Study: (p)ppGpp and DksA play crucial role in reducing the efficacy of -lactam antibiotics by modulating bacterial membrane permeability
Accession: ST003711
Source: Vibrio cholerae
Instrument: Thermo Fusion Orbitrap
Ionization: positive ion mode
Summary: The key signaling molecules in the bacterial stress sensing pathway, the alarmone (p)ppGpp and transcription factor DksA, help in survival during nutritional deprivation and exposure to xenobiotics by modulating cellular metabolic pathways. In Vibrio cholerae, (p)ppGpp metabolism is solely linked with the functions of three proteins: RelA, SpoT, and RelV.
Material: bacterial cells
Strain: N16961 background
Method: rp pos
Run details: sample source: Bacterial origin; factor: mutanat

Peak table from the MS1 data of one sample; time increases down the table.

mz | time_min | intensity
457.2480 | 7.76 | 9.0e3
235.1905 | 7.76 | 5.7e3
117.0741 | 7.76 | 4.9e3
207.2108 | 7.76 | 4.0e3
183.0628 | 7.79 | 4.0e4
547.3326 | 7.79 | 2.7e4
394.1974 | 7.79 | 2.5e4
427.2916 | 7.79 | 1.7e4
346.2338 | 7.79 | 1.5e4
157.0859 | 7.79 | 1.3e4
100.1122 | 7.79 | 7.2e3
445.3023 | 7.79 | 7.0e3
225.1118 | 7.79 | 6.6e3
172.1413 | 7.79 | 5.3e3
374.2287 | 7.82 | 2.4e4
69.0700 | 7.82 | 1.8e4
120.9809 | 7.82 | 1.7e4
333.3000 | 7.82 | 1.1e4
102.0093 | 7.82 | 7.1e3
81.0530 | 7.82 | 5.9e3
243.1955 | 7.82 | 5.6e3
201.1122 | 7.82 | 5.6e3
177.1122 | 7.85 | 3.9e4
255.1956 | 7.85 | 6.2e3
181.0860 | 7.85 | 5.1e3
131.1067 | 7.88 | 1.9e4
218.0280 | 7.88 | 1.0e4
473.2969 | 7.88 | 1.0e4
151.1482 | 7.88 | 5.2e3
193.0835 | 7.91 | 2.3e4
195.0628 | 7.91 | 2.0e4
599.3764 | 7.91 | 1.8e4
122.0094 | 7.91 | 9.5e3
128.0707 | 7.91 | 7.3e3
142.0350 | 7.91 | 6.3e3
117.1023 | 7.91 | 6.0e3
226.1591 | 7.91 | 5.1e3
376.2231 | 7.94 | 1.4e4
185.1173 | 7.94 | 1.2e4
137.0598 | 7.94 | 9.2e3
235.1541 | 7.94 | 7.5e3
306.2427 | 7.94 | 5.9e3
238.0789 | 7.94 | 5.5e3
175.9852 | 7.94 | 4.8e3
247.0941 | 7.97 | 2.7e4
207.0992 | 7.97 | 2.5e4
271.1177 | 7.97 | 1.7e4
471.2814 | 7.97 | 1.6e4
189.0886 | 7.97 | 6.5e3
136.0758 | 7.97 | 5.1e3
141.0911 | 8.00 | 2.4e4
293.0996 | 8.00 | 1.6e4
185.0807 | 8.00 | 1.1e4
179.1044 | 8.00 | 5.5e3
156.1464 | 8.00 | 5.4e3
148.9758 | 8.03 | 2.3e4
113.0190 | 8.03 | 8.8e3
459.2813 | 8.03 | 8.4e3
221.0784 | 8.03 | 5.4e3
277.0960 | 8.03 | 5.0e3
179.0683 | 8.03 | 4.8e3
347.2042 | 8.06 | 2.0e4
191.1043 | 8.06 | 1.6e4
128.1071 | 8.06 | 7.6e3
325.2222 | 8.06 | 7.2e3
253.2526 | 8.06 | 6.3e3
520.1395 | 8.06 | 6.3e3
158.9631 | 8.06 | 5.9e3
119.0856 | 8.06 | 5.4e3
163.0733 | 8.06 | 5.4e3
163.0754 | 8.06 | 4.2e3
358.2702 | 8.09 | 1.8e4
181.0495 | 8.09 | 6.5e3
217.1434 | 8.09 | 4.9e3
167.1043 | 8.11 | 4.6e4
299.1491 | 8.11 | 3.4e4
141.0139 | 8.11 | 2.0e4
149.0961 | 8.11 | 2.0e4
153.0545 | 8.11 | 1.5e4
103.0061 | 8.11 | 7.1e3
219.0276 | 8.11 | 5.7e3
176.9845 | 8.11 | 5.3e3
279.2724 | 8.11 | 5.0e3
187.0713 | 8.11 | 4.7e3
362.2224 | 8.14 | 1.9e4
181.0835 | 8.14 | 1.1e4
137.0296 | 8.14 | 6.5e3
167.0227 | 8.14 | 5.6e3
141.0659 | 8.14 | 5.3e3
441.3074 | 8.17 | 3.3e4
336.1667 | 8.17 | 3.0e4
288.2251 | 8.17 | 9.4e3
223.0966 | 8.17 | 5.9e3
241.2038 | 8.20 | 4.0e4
384.2356 | 8.20 | 3.2e4
403.7398 | 8.20 | 2.6e4
273.1673 | 8.20 | 2.2e4
164.1046 | 8.20 | 1.9e4
244.2271 | 8.20 | 1.5e4
205.0119 | 8.20 | 1.1e4
538.3602 | 8.23 | 1.5e4
143.9969 | 8.23 | 8.3e3
181.0860 | 8.23 | 5.7e3
304.2483 | 8.26 | 4.2e4
247.0853 | 8.26 | 2.4e4
229.0505 | 8.26 | 2.3e4
205.0472 | 8.26 | 1.8e4
273.0734 | 8.26 | 1.7e4
564.8211 | 8.26 | 7.6e3
158.0125 | 8.26 | 6.7e3
250.2013 | 8.26 | 6.1e3
125.0962 | 8.29 | 4.6e4
191.1043 | 8.29 | 2.8e4
171.1015 | 8.29 | 1.5e4
107.0856 | 8.29 | 1.4e4
129.0547 | 8.29 | 6.6e3
225.1474 | 8.29 | 4.7e3
223.0940 | 8.32 | 2.1e4
421.3223 | 8.32 | 8.6e3
151.0752 | 8.32 | 7.9e3
479.1435 | 8.32 | 6.1e3
307.1141 | 8.32 | 5.4e3
217.1435 | 8.35 | 3.7e4
189.1121 | 8.35 | 2.7e4
203.1278 | 8.35 | 2.2e4
183.1016 | 8.35 | 1.6e4
633.3386 | 8.35 | 1.2e4
630.8607 | 8.35 | 9.9e3
181.0711 | 8.35 | 8.9e3
163.9876 | 8.35 | 6.7e3
153.0068 | 8.35 | 5.2e3
171.1492 | 8.38 | 4.5e4
712.0491 | 8.38 | 1.5e4
629.3869 | 8.38 | 1.3e4
166.0355 | 8.38 | 1.2e4
219.0994 | 8.38 | 6.5e3
159.0652 | 8.38 | 6.0e3
131.1180 | 8.38 | 5.4e3
144.9809 | 8.38 | 4.7e3
271.2632 | 8.38 | 4.7e3
227.1254 | 8.41 | 3.3e4
195.0649 | 8.41 | 2.6e4
136.0216 | 8.41 | 1.8e4
209.1173 | 8.41 | 1.3e4
163.0605 | 8.41 | 1.2e4
185.0808 | 8.41 | 1.1e4
231.0992 | 8.41 | 8.8e3
259.2269 | 8.41 | 6.6e3
237.1103 | 8.41 | 6.2e3
153.0522 | 8.41 | 5.0e3
180.0512 | 8.44 | 3.2e4
123.0034 | 8.44 | 1.4e4
86.0602 | 8.44 | 9.4e3
235.0940 | 8.44 | 8.7e3
143.9591 | 8.44 | 6.8e3
219.0276 | 8.44 | 6.5e3
167.0691 | 8.44 | 5.8e3
293.0997 | 8.44 | 5.3e3
306.2639 | 8.47 | 2.0e4
229.1409 | 8.47 | 1.7e4
197.1148 | 8.47 | 1.3e4
121.0165 | 8.47 | 9.4e3
221.1168 | 8.47 | 8.8e3
142.9494 | 8.47 | 7.9e3
104.0788 | 8.47 | 7.4e3
225.1480 | 8.47 | 6.9e3
256.0792 | 8.47 | 6.7e3
128.0707 | 8.47 | 6.1e3
202.0331 | 8.50 | 1.7e4
140.0319 | 8.50 | 1.4e4
169.0859 | 8.50 | 1.1e4
265.1047 | 8.50 | 6.4e3
176.9845 | 8.50 | 5.6e3
192.0085 | 8.50 | 5.2e3
249.1487 | 8.53 | 1.4e4
307.1159 | 8.53 | 8.8e3
81.0171 | 8.53 | 8.0e3
455.1315 | 8.53 | 7.8e3
158.0125 | 8.53 | 7.3e3
177.0910 | 8.53 | 7.3e3
317.1411 | 8.56 | 4.4e4
130.9630 | 8.56 | 2.3e4
471.1263 | 8.56 | 2.1e4
405.2460 | 8.56 | 1.8e4
317.1360 | 8.56 | 1.5e4
305.2687 | 8.56 | 8.4e3
128.1071 | 8.56 | 7.7e3
177.0890 | 8.56 | 7.7e3
208.1777 | 8.56 | 5.8e3
136.9896 | 8.59 | 2.9e4
251.1251 | 8.59 | 2.4e4
104.9635 | 8.59 | 2.3e4
80.9480 | 8.59 | 2.1e4
125.9863 | 8.59 | 1.8e4
257.0784 | 8.59 | 1.5e4
235.0967 | 8.59 | 1.4e4
237.1123 | 8.59 | 8.6e3
235.1307 | 8.59 | 8.1e3
353.2664 | 8.59 | 6.4e3
198.0373 | 8.59 | 6.2e3
151.1482 | 8.59 | 5.3e3
191.1043 | 8.62 | 2.5e4
175.0752 | 8.62 | 2.2e4
159.9692 | 8.62 | 1.1e4
291.1204 | 8.62 | 7.3e3
209.0785 | 8.65 | 7.2e3
259.0941 | 8.65 | 7.2e3
144.9482 | 8.65 | 4.7e3
217.1198 | 8.68 | 3.1e4
144.1384 | 8.68 | 1.9e4
213.0718 | 8.68 | 1.9e4
100.1122 | 8.68 | 9.7e3
307.1122 | 8.68 | 8.9e3
172.9787 | 8.68 | 8.0e3
313.1987 | 8.68 | 7.9e3
88.9685 | 8.68 | 6.6e3
241.1799 | 8.68 | 5.3e3
236.1857 | 8.71 | 4.3e4
241.0294 | 8.71 | 1.7e4
165.0910 | 8.71 | 1.4e4
122.9295 | 8.71 | 9.5e3
71.0493 | 8.71 | 7.6e3
341.2664 | 8.71 | 7.2e3
203.1643 | 8.71 | 6.3e3
336.9314 | 8.71 | 5.6e3
195.0992 | 8.74 | 3.0e4
251.1642 | 8.74 | 1.7e4
331.2091 | 8.74 | 1.6e4
109.0649 | 8.74 | 1.3e4
923.4612 | 8.74 | 1.3e4
309.2272 | 8.74 | 1.2e4
133.9617 | 8.74 | 8.9e3
225.1484 | 8.74 | 7.9e3
449.1141 | 8.74 | 7.2e3
225.1851 | 8.74 | 7.1e3
255.1955 | 8.74 | 6.5e3
163.1482 | 8.74 | 6.4e3
146.0812 | 8.74 | 5.9e3
107.9669 | 8.76 | 1.9e4
231.1591 | 8.76 | 1.7e4
282.2217 | 8.76 | 1.7e4
497.3084 | 8.76 | 1.7e4
173.9848 | 8.76 | 1.4e4
133.9588 | 8.76 | 1.0e4
253.1433 | 8.76 | 8.1e3
141.9587 | 8.79 | 3.7e4
151.0754 | 8.79 | 2.8e4
256.1543 | 8.79 | 1.8e4
207.1591 | 8.79 | 1.6e4
335.1102 | 8.79 | 1.3e4
221.1174 | 8.79 | 1.2e4
241.0835 | 8.79 | 9.7e3
134.0380 | 8.79 | 7.4e3
237.1473 | 8.79 | 6.7e3
306.3003 | 8.79 | 5.9e3
207.1016 | 8.79 | 5.7e3
239.1279 | 8.82 | 3.4e4
183.1373 | 8.82 | 2.4e4
205.1203 | 8.82 | 2.2e4
286.1649 | 8.82 | 2.1e4
191.9720 | 8.82 | 1.5e4
88.9911 | 8.82 | 1.0e4
138.0550 | 8.82 | 7.0e3
128.0707 | 8.82 | 6.9e3
155.1067 | 8.85 | 3.7e4
214.0897 | 8.85 | 3.1e4
177.0910 | 8.85 | 3.0e4
291.1202 | 8.85 | 2.6e4
199.0730 | 8.85 | 1.7e4
181.1223 | 8.85 | 1.7e4
94.0653 | 8.85 | 1.4e4
263.1252 | 8.85 | 1.1e4
120.0198 | 8.85 | 1.1e4
263.0890 | 8.85 | 9.8e3
207.0628 | 8.85 | 8.9e3
359.2106 | 8.85 | 8.3e3
163.9876 | 8.85 | 7.2e3
151.0052 | 8.85 | 5.3e3
237.1096 | 8.88 | 4.4e4
293.1358 | 8.88 | 4.1e4
140.1152 | 8.88 | 3.7e4
294.1701 | 8.88 | 3.5e4
177.0886 | 8.88 | 1.9e4
140.9525 | 8.88 | 1.4e4
225.1484 | 8.88 | 1.3e4
103.9782 | 8.88 | 1.3e4
171.0628 | 8.88 | 6.5e3
281.1361 | 8.88 | 5.8e3
290.2690 | 8.91 | 4.5e4
165.0907 | 8.91 | 1.2e4
229.1428 | 8.91 | 1.1e4
127.9794 | 8.91 | 7.0e3
267.1593 | 8.91 | 7.0e3
287.1254 | 8.91 | 6.7e3
88.9686 | 8.91 | 5.5e3
198.0373 | 8.91 | 5.4e3
116.1071 | 8.91 | 5.3e3
214.1802 | 8.94 | 3.5e4
87.0442 | 8.94 | 3.3e4
401.1597 | 8.94 | 3.1e4
149.0962 | 8.94 | 1.6e4
181.0835 | 8.94 | 6.8e3
441.1521 | 8.97 | 4.4e4
277.1046 | 8.97 | 2.0e4
253.1438 | 8.97 | 1.7e4
225.1483 | 8.97 | 1.6e4
283.1179 | 8.97 | 1.6e4
137.0962 | 8.97 | 1.4e4
199.1328 | 8.97 | 1.2e4
175.9852 | 8.97 | 1.1e4
175.1329 | 8.97 | 9.3e3
177.0071 | 8.97 | 9.0e3
216.1288 | 8.97 | 8.0e3
289.1046 | 8.97 | 7.9e3
419.1700 | 9.00 | 2.6e4
275.1253 | 9.00 | 1.9e4
249.1486 | 9.00 | 1.7e4
243.0992 | 9.00 | 1.3e4
118.0686 | 9.00 | 9.4e3
247.2268 | 9.00 | 8.2e3
137.0296 | 9.00 | 5.3e3
203.1067 | 9.03 | 4.5e4
278.2690 | 9.03 | 2.6e4
307.1158 | 9.03 | 2.2e4
186.2216 | 9.03 | 1.7e4
189.0886 | 9.03 | 1.6e4
117.9894 | 9.03 | 1.2e4
249.1120 | 9.03 | 1.1e4
225.0886 | 9.03 | 9.9e3
394.3470 | 9.03 | 8.4e3
142.0350 | 9.03 | 7.0e3
226.1591 | 9.03 | 6.5e3
155.0703 | 9.03 | 5.4e3
157.0836 | 9.06 | 3.5e4
290.2690 | 9.06 | 3.3e4
184.0581 | 9.06 | 3.0e4
310.2070 | 9.06 | 1.8e4
131.9614 | 9.06 | 1.2e4
162.9737 | 9.06 | 1.1e4
259.0941 | 9.06 | 1.0e4
302.1599 | 9.06 | 1.0e4
237.1825 | 9.06 | 9.5e3
70.9806 | 9.06 | 8.9e3
239.1250 | 9.09 | 3.1e4
179.1043 | 9.09 | 2.4e4
285.1912 | 9.09 | 1.7e4
154.9557 | 9.09 | 1.5e4
367.2691 | 9.09 | 1.4e4
235.1306 | 9.09 | 9.2e3
256.0792 | 9.09 | 6.9e3
225.1850 | 9.09 | 5.7e3
157.1224 | 9.12 | 3.9e4
151.1118 | 9.12 | 3.5e4
169.1223 | 9.12 | 3.4e4
205.9877 | 9.12 | 2.9e4
113.1074 | 9.12 | 2.0e4
240.1651 | 9.12 | 1.8e4
303.1204 | 9.12 | 1.1e4
82.9450 | 9.12 | 8.3e3
143.9969 | 9.12 | 6.2e3
392.2878 | 9.12 | 5.1e3
441.2977 | 9.15 | 4.0e4
163.0390 | 9.15 | 3.3e4
181.0495 | 9.15 | 2.4e4
292.2847 | 9.15 | 2.1e4
257.0784 | 9.15 | 1.9e4
259.1304 | 9.15 | 8.4e3
191.1642 | 9.18 | 4.3e4
279.1202 | 9.18 | 3.5e4
193.1224 | 9.18 | 3.3e4
227.1642 | 9.18 | 1.0e4
185.0809 | 9.18 | 9.7e3
442.1556 | 9.18 | 9.5e3
265.1416 | 9.18 | 8.9e3
189.1274 | 9.18 | 8.9e3
281.2476 | 9.18 | 7.0e3
305.1747 | 9.18 | 6.8e3
315.1568 | 9.18 | 6.5e3
225.1097 | 9.21 | 3.2e4
251.1283 | 9.21 | 2.8e4
233.1174 | 9.21 | 1.9e4
205.1222 | 9.21 | 1.6e4
215.1046 | 9.21 | 1.5e4
151.0452 | 9.21 | 1.1e4
207.1356 | 9.21 | 1.0e4
307.1518 | 9.21 | 7.0e3
117.1023 | 9.21 | 6.5e3
209.1148 | 9.24 | 4.5e4
195.1016 | 9.24 | 4.4e4
134.0813 | 9.24 | 4.1e4
243.1955 | 9.24 | 3.5e4
305.1359 | 9.24 | 2.6e4
159.1169 | 9.24 | 2.2e4
187.1329 | 9.24 | 1.9e4
273.2425 | 9.24 | 1.2e4
413.2665 | 9.24 | 8.8e3
173.0788 | 9.24 | 8.6e3
425.1572 | 9.27 | 3.6e4
299.1245 | 9.27 | 1.8e4
183.1380 | 9.27 | 1.8e4
